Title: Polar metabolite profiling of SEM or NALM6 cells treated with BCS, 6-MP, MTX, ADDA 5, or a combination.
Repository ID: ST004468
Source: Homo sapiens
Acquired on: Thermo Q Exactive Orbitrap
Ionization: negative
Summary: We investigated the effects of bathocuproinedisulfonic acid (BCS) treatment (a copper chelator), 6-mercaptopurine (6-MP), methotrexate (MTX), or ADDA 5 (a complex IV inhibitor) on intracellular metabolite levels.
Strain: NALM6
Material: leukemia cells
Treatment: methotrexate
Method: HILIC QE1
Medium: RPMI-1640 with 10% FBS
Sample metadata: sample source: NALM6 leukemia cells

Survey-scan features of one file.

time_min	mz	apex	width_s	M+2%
9.27	337.042	7.1e5	6	-
9.27	167.005	7.1e5	13	-
9.27	170.010	6.5e5	40	-
9.27	186.953	6.4e5	11	-
9.27	98.025	6.3e5	11	-
9.27	350.976	5.6e5	6	-
9.27	116.035	5.6e5	8	-
9.27	300.506	5.4e5	6	-
9.27	172.025	5.3e5	18	-
9.27	168.984	5.1e5	23	-
9.27	301.018	5.1e5	5	-
9.27	130.015	4.9e5	10	-
9.27	189.005	4.5e5	8	-
9.27	95.980	4.4e5	8	-
9.27	244.059	4.4e5	8	-
9.27	230.067	4.4e5	5	-
9.30	147.035	1.7e6	6	-
9.30	103.004	1.5e6	18	-
9.30	183.007	7.7e5	13	-
9.30	129.026	6.1e5	6	-
9.30	116.983	5.8e5	8	-
9.35	306.986	5.1e6	4	8
9.35	425.004	4.5e6	4	-
9.35	426.058	4.4e6	5	-
9.35	426.023	3.0e6	4	12
9.35	341.073	1.9e6	5	-
9.35	599.021	1.8e6	5	9
9.35	341.975	1.7e6	4	-
9.35	443.014	1.5e6	5	-
9.35	339.959	1.3e6	3	-
9.35	320.063	1.2e6	4	-
9.35	502.981	1.1e6	3	-
9.35	217.016	1.1e6	13	-
9.35	251.018	1.1e6	5	-
9.35	347.043	1.1e6	4	-
9.35	382.966	9.9e5	4	-
9.35	503.056	9.7e5	4	-
9.35	321.047	8.6e5	5	-
9.35	259.985	8.3e5	4	-
9.35	583.061	8.3e5	4	-
9.35	601.072	8.3e5	4	-
9.35	381.982	8.0e5	4	-
9.35	428.950	7.8e5	5	-
9.35	613.141	7.8e5	5	-
9.35	365.054	7.3e5	4	-
9.35	253.051	6.7e5	10	-
9.35	256.047	6.6e5	5	-
9.35	265.057	5.9e5	4	-
9.35	586.993	5.6e5	4	-
9.35	520.992	5.4e5	5	-
9.35	557.112	5.4e5	5	-
9.35	319.048	5.3e5	4	-
9.35	375.069	5.0e5	3	-
9.35	374.086	4.9e5	4	-
9.35	301.018	4.7e5	5	-
9.35	375.038	4.6e5	5	-
9.37	617.031	1.4e6	5	25
9.37	361.040	1.3e6	5	76
9.37	255.233	1.1e6	5	-
9.37	291.084	1.0e6	5	-
9.37	465.089	7.6e5	5	-
9.37	263.018	7.1e5	5	-
9.37	558.096	5.3e5	5	-
9.38	423.040	3.1e6	5	-
9.38	281.028	2.2e6	6	-
9.38	343.029	2.0e6	5	-
9.38	405.029	2.0e6	5	-
9.38	441.050	1.7e6	5	-
9.38	183.971	1.7e6	6	-
9.38	366.068	1.6e6	5	-
9.38	299.039	8.6e5	5	-
9.38	151.051	6.6e5	21	-
9.38	413.067	5.5e5	5	-
9.38	381.049	4.8e5	5	-
9.38	276.073	4.7e5	11	-
9.38	216.052	4.7e5	10	-
9.38	461.025	4.6e5	6	-
9.44	146.022	5.4e6	6	-
9.44	144.007	3.8e6	5	-
9.44	174.017	3.5e6	5	-
9.44	504.010	6.9e5	11	-
9.46	399.042	1.3e6	4	-
9.46	417.053	6.6e5	7	-
9.49	425.039	6.6e6	8	-
9.49	306.986	3.1e6	3	-
9.49	406.032	3.0e6	8	-
9.49	424.043	2.0e6	6	-
9.49	277.018	1.3e6	13	8
9.49	440.999	1.1e6	3	-
9.49	421.025	7.4e5	8	-
9.49	381.543	7.3e5	3	-
9.49	481.040	7.0e5	10	-
9.49	377.034	5.5e5	3	-
9.49	193.062	4.8e5	15	-
9.54	184.025	1.4e6	16	-
9.60	129.030	1.0e6	6	-
9.60	98.025	7.2e5	11	-
9.60	147.035	4.7e5	8	-
9.62	245.972	6.5e6	3	3
9.62	422.027	5.6e6	3	-
